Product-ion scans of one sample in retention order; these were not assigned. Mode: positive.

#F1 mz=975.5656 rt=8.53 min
184.072:1 333.242:1 335.258:1 336.265:1 351.252:1 353.267:2 354.267:1 495.257:1 631.497:1 644.011:1 681.344:3 682.364:2 697.336:2 698.340:1 699.355:1 813.519:1 973.553:2 975.565:100

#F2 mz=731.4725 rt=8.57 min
93.070:5 121.102:5 124.998:3 184.073:100 185.074:6 294.319:5 335.257:9 339.289:40 340.293:11 341.295:4 392.296:4 555.449:8 569.421:6 570.431:4 589.564:3 731.463:3

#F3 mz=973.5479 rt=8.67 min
184.073:6 229.158:2 335.257:2 338.284:3 681.339:4 682.354:2 695.325:6 852.544:3 970.579:2 971.593:5 973.550:100

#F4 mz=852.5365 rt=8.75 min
86.097:8 146.982:16 184.073:100 185.076:7 335.256:6 375.251:25 376.253:6 524.252:4 529.390:5 581.384:17 582.378:6 583.324:4 596.341:4 608.342:3 651.466:6 652.467:4 669.468:17 670.471:9 705.373:16 706.378:5 764.451:12 765.447:5 793.462:28 794.465:13 795.475:5 849.581:3 850.578:5 852.538:67

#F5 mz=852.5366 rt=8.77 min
86.096:7 146.981:16 184.073:100 185.076:7 269.175:5 305.208:8 335.257:17 375.250:15 413.216:8 524.253:5 529.389:15 530.390:5 581.385:15 582.384:5 583.321:5 651.460:7 667.451:4 669.474:14 670.474:7 673.436:5 705.373:20 706.374:9 764.447:14 765.449:8 793.460:37 794.465:16 795.476:5 852.537:67

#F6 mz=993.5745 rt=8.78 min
184.073:11 347.098:4 363.086:4 681.349:6 715.346:3 740.357:3 753.371:6 754.372:3 809.432:8 810.425:3 824.456:3 863.479:6 864.483:27 865.489:9 866.501:4 877.492:5 881.483:3 893.490:4 896.475:8 897.484:4 905.486:66 906.490:31 907.495:10 975.565:18 976.573:10 977.565:6 991.548:3 993.575:100

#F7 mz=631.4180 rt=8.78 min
140.069:4 145.102:4 182.085:3 184.072:5 201.037:5 203.054:14 341.301:5 491.386:3 493.383:7 629.547:8 631.417:100

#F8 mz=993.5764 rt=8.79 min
184.073:8 347.098:6 363.091:6 547.229:3 671.290:3 681.343:8 682.346:4 740.356:10 741.364:5 753.372:6 767.381:3 809.438:3 824.447:9 853.453:4 863.470:4 864.484:13 865.493:6 877.492:4 893.489:4 896.469:3 905.486:57 906.491:27 907.495:8 975.564:21 976.567:18 977.571:6 991.559:3 993.577:100

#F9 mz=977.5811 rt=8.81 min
267.156:1 338.276:1 681.363:1 683.355:3 782.557:1 801.533:1 816.509:1 852.526:2 973.571:1 974.539:1 975.565:3 977.580:100

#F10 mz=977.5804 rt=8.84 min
184.075:1 267.158:1 313.273:1 615.496:1 681.346:1 683.360:3 684.361:1 697.337:2 698.363:2 699.344:1 801.552:1 973.531:1 974.541:1 975.552:5 977.581:100

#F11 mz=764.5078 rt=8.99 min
146.982:11 184.073:100 185.076:14 186.077:3 223.134:4 239.238:3 277.216:11 293.211:5 313.273:7 505.388:3 508.400:4 523.399:6 535.400:13 536.400:3 589.482:26 590.485:11 605.477:4 623.488:13 624.488:7 629.479:4 707.499:9 708.504:3 709.514:9

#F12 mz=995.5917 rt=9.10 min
347.094:7 363.090:7 631.255:3 683.361:9 684.363:3 742.375:11 743.378:3 755.379:7 756.393:3 769.397:3 812.449:3 825.461:6 826.465:9 827.469:3 855.476:3 865.485:3 866.499:17 867.505:6 879.502:3 898.488:6 899.496:3 907.503:48 908.504:26 909.504:8 977.583:24 978.584:16 979.582:4 995.590:100

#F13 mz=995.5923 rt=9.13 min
184.073:3 347.096:9 363.093:6 547.236:5 631.260:4 683.361:10 684.370:4 715.350:4 742.380:10 743.376:4 755.382:7 825.463:5 826.471:12 827.477:4 855.468:4 865.484:3 866.495:5 867.494:6 895.497:4 907.503:78 908.504:38 909.511:11 910.509:4 977.580:26 978.584:16 979.586:7 993.573:4 995.591:100

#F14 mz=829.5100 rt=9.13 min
184.073:100 185.076:5 385.184:4 519.292:14 520.297:4 578.306:11 579.311:3 591.315:8 592.316:3 605.330:3 647.377:5 651.459:8 661.395:4 662.397:8 691.406:4 701.422:7 702.431:17 703.432:8 742.463:5 743.442:4 769.462:6 783.465:6 784.465:4 811.497:14 812.502:7 829.509:32

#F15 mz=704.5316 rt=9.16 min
184.073:30 244.227:15 245.227:7 262.254:31 263.253:9 280.264:45 281.267:7 286.239:5 298.274:23 316.286:3 339.288:4 488.443:4 506.457:24 507.460:10 524.467:100 525.470:38 526.472:6 542.476:36 543.481:16 561.450:3 701.455:4

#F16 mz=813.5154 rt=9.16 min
184.073:100 185.076:6 629.475:3 753.467:3 813.513:31

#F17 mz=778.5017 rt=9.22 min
120.966:13 146.981:9 164.008:26 184.073:100 185.080:6 264.240:4 337.275:5 339.285:5 597.483:13 598.490:15 599.492:21 600.499:21 615.497:12 616.495:7 619.470:22 620.476:10 635.463:18 636.468:7 637.482:26 638.482:11 717.448:12 718.448:7 722.544:7 723.484:4 760.485:24 761.491:11 776.481:8 778.501:16

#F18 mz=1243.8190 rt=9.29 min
86.097:6 146.981:8 184.074:55 565.386:8 583.327:5 635.463:9 637.480:6 653.481:22 654.471:6 667.417:8 689.378:14 707.443:7 748.455:48 749.458:25 750.456:7 759.462:6 760.464:7 761.470:9 768.589:8 777.465:22 778.477:8 818.523:10 819.534:7 820.545:22 821.549:8 836.540:100 837.549:43 838.552:13

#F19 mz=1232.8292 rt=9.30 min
86.096:8 184.073:100 185.076:9 388.186:8 583.325:9 635.466:9 637.480:17 638.486:10 653.474:18 667.421:9 689.375:16 748.452:36 749.456:19 761.466:17 762.477:8 777.466:21 778.472:10 780.548:11 796.551:8 810.522:12 814.554:11 818.531:11 819.536:8 820.547:40 821.549:28 836.540:85 837.542:40 838.548:11

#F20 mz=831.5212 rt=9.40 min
86.097:9 146.982:16 184.073:100 313.275:19 385.183:7 413.218:13 507.405:30 508.409:9 519.294:11 525.353:38 526.361:9 578.305:12 591.316:7 635.468:13 649.347:48 650.351:7 653.478:27 662.401:10 691.398:11 708.421:34 743.434:52 744.437:28 759.458:7 777.467:17 813.514:28 814.516:16 829.512:7 831.522:46

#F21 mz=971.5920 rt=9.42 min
184.074:4 201.039:5 257.064:6 346.086:4 347.095:9 363.092:10 463.139:5 535.170:4 547.233:15 659.357:14 660.361:6 697.345:3 715.348:4 731.382:8 768.585:5 801.466:9 802.465:5 831.478:8 832.478:4 843.479:5 883.505:47 884.505:25 885.507:5 953.577:29 954.587:17 955.589:9 969.578:4 971.591:100

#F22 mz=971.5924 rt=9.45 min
184.073:9 201.031:5 257.062:5 319.093:5 346.090:6 347.092:12 363.092:15 463.148:11 535.165:19 547.236:22 585.316:5 619.258:5 659.363:21 697.335:6 718.380:5 731.375:10 732.387:8 768.587:12 801.461:10 802.457:11 831.475:13 843.486:5 883.501:20 884.514:7 953.581:24 954.577:19 969.581:12 971.591:100

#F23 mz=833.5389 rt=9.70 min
146.981:11 184.073:100 185.077:7 385.182:5 521.308:9 525.356:9 553.300:4 567.400:8 580.322:8 593.332:5 637.482:6 649.352:7 650.394:4 655.490:13 663.406:5 664.412:6 691.394:10 693.419:4 708.424:5 709.467:4 745.450:26 746.456:12 750.467:14 779.483:8 815.527:14 816.532:9 831.518:5 833.538:28

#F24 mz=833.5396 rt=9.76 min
86.097:3 146.981:11 184.073:100 185.076:4 388.187:4 521.308:6 525.356:4 567.401:7 585.339:5 637.481:8 649.347:4 650.584:3 655.490:8 691.394:9 705.419:46 706.422:22 707.423:5 708.424:3 750.467:13 774.575:4 779.483:6 815.525:6 833.538:18

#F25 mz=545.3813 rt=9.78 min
123.040:6 184.074:4 298.347:5 494.003:4 543.439:7 545.381:100

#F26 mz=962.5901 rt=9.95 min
681.347:7 682.347:2 683.360:9 684.363:2 799.535:1 962.589:100

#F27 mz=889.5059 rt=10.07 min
283.019:100 284.023:7 341.309:4 415.222:4 475.242:3 541.388:10 542.394:3 611.465:10 612.469:4 629.473:8 629.547:4 630.485:3 760.415:11 761.416:4 801.415:17 802.416:6 855.498:6 856.505:3 871.491:5 872.499:4 889.505:9

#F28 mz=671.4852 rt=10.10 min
123.042:2 184.073:8 283.265:4 311.292:3 329.117:2 330.109:2 333.203:4 335.219:19 336.223:5 337.274:3 357.115:2 358.115:2 389.134:2 389.225:1 390.139:2 391.246:8 392.248:2 540.389:2 541.380:1 557.386:1 575.509:2 581.385:12 582.379:6 583.391:2 651.454:4 668.452:2 669.471:21 671.486:100

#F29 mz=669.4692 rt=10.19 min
184.070:4 209.114:2 283.268:5 311.294:20 312.298:5 333.204:26 334.207:6 335.219:2 375.247:4 389.231:9 391.246:3 418.267:2 431.275:7 487.336:4 541.351:10 542.355:5 542.389:7 543.360:5 581.411:2 582.417:3 583.393:9 584.403:6 623.430:8 624.429:6 649.438:3 651.461:5 667.451:16 669.471:100

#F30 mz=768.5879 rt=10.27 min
86.097:3 146.981:7 184.073:100 195.003:4 563.540:4 709.515:15 710.516:7 768.586:12

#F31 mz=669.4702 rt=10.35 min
137.056:1 177.089:1 181.082:1 184.073:2 193.127:1 259.208:1 283.260:2 295.149:1 309.130:1 311.292:3 312.300:2 331.182:1 333.203:24 334.209:4 335.223:3 337.275:2 359.029:1 369.193:1 389.230:12 390.233:4 391.240:2 569.374:1 575.500:1 653.471:1 666.527:1 667.434:2 669.470:100

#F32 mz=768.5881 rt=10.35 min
146.981:7 184.073:100 185.075:4 195.004:6 563.543:5 709.513:17 710.516:7 768.589:15

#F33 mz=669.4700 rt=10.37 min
124.086:1 133.101:2 181.087:2 184.075:2 209.078:1 247.130:1 283.266:2 295.150:1 311.293:9 312.293:2 317.208:1 333.203:23 334.209:4 335.217:3 337.275:3 389.231:14 390.228:1 391.243:2 531.359:1 571.476:1 575.509:1 583.399:7 584.401:3 653.479:2 666.630:2 667.365:1 667.545:1 669.471:100

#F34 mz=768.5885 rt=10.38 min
146.982:7 184.073:100 185.076:4 195.002:9 563.535:4 709.514:15 710.520:6 768.584:12

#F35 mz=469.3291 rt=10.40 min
111.079:4 123.041:8 181.084:4 193.087:7 203.030:100 204.034:10 209.081:5 221.044:6 309.132:5 339.170:5 466.535:6 467.380:4 469.327:9

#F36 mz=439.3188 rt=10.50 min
173.021:100 174.024:13 439.319:12

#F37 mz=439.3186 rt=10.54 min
163.073:4 165.053:3 173.021:100 174.025:16 181.083:5 183.063:4 237.109:3 269.137:3 293.132:4 311.027:4 437.236:11 439.315:11

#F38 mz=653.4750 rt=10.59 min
181.083:1 184.072:3 225.110:1 261.220:1 293.140:1 293.210:1 309.164:1 311.293:1 317.210:23 318.212:4 319.224:7 335.247:1 337.273:3 373.236:8 374.240:3 375.253:4 650.498:1 651.334:1 651.418:1 651.453:1 653.475:100

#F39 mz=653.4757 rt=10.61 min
184.074:3 317.211:25 318.213:6 319.224:2 337.275:3 373.236:11 374.235:3 650.452:1 653.474:100

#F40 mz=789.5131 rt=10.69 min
109.101:1 184.073:40 185.077:3 263.238:2 335.258:3 337.273:7 338.279:2 511.289:6 512.295:2 513.312:1 533.274:11 534.277:3 599.506:2 603.539:2 605.547:4 613.481:4 614.483:2 617.512:6 618.513:2 787.533:6 789.512:100

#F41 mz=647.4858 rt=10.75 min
153.053:12 184.072:6 211.056:13 217.105:100 218.104:7 223.131:6 263.159:8 277.215:7 279.232:8 303.158:9 313.271:8 335.218:9 335.257:9 407.276:21 408.287:11 463.340:8 507.365:8 518.395:37 519.365:26 520.369:15 559.398:63 560.402:24 576.495:27 577.500:11 629.480:13 645.470:14 645.550:8 647.484:28

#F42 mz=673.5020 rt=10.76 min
184.072:5 211.057:9 261.222:6 317.206:8 322.175:6 335.183:6 335.220:10 339.293:7 391.248:8 420.284:11 433.293:17 434.295:8 489.347:6 533.379:11 543.365:19 544.409:20 545.409:11 557.413:6 573.486:17 585.412:100 586.416:47 587.416:9 599.427:7 655.492:24 656.497:14 669.960:8 671.485:9 673.502:47

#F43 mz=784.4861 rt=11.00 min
167.979:10 184.073:82 185.077:3 185.991:4 325.214:9 326.214:3 439.224:13 448.188:3 476.187:4 504.252:11 505.251:4 508.206:36 509.211:12 599.497:4 782.191:3 784.487:100

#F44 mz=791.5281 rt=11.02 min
86.098:1 184.073:24 185.078:1 483.292:1 491.302:1 507.290:1 508.205:1 510.213:1 511.287:7 512.289:2 535.290:12 536.291:4 537.295:1 615.498:4 616.495:1 657.504:1 788.612:2 789.563:1 789.623:1 791.527:100

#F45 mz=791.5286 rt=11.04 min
125.003:1 184.073:21 185.077:1 199.023:1 313.279:1 483.289:1 507.294:1 511.289:8 512.293:2 535.289:13 536.296:3 537.292:1 615.499:3 616.493:2 617.498:1 788.620:1 789.545:2 789.606:1 791.527:100

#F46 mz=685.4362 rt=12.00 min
685.436:100

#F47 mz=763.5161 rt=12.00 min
95.085:3 101.071:100 102.073:6 120.965:19 123.042:3 164.008:37 184.074:16 439.223:7 483.269:4 599.500:12 600.502:7 621.486:37 622.483:8 623.493:4 719.470:10 720.469:7 721.477:3 763.512:16

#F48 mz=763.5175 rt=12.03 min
98.074:3 101.071:100 102.074:6 120.966:14 145.997:4 164.009:37 184.073:7 599.505:18 600.504:3 621.483:35 622.492:15 639.495:3 719.466:14 720.474:8 763.512:13

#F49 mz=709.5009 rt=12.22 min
295.150:3 641.512:100 642.517:48 643.517:20 707.392:4 707.491:7

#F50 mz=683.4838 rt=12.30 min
123.042:3 197.078:3 237.109:7 263.127:3 313.271:3 329.158:4 381.198:3 615.497:100 616.497:43 617.511:12 681.494:3

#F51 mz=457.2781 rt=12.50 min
121.060:5 123.042:11 132.989:6 137.058:7 153.053:6 163.070:5 181.082:6 197.077:13 209.080:9 211.095:6 237.110:9 249.107:5 267.119:6 311.142:6 455.270:8 455.327:8 457.279:100

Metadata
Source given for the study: food metagenome
Instrument: maXis
Sample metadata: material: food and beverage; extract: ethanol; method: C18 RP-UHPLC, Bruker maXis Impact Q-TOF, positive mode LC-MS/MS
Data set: Global Foodomics dataset 3500
MassIVE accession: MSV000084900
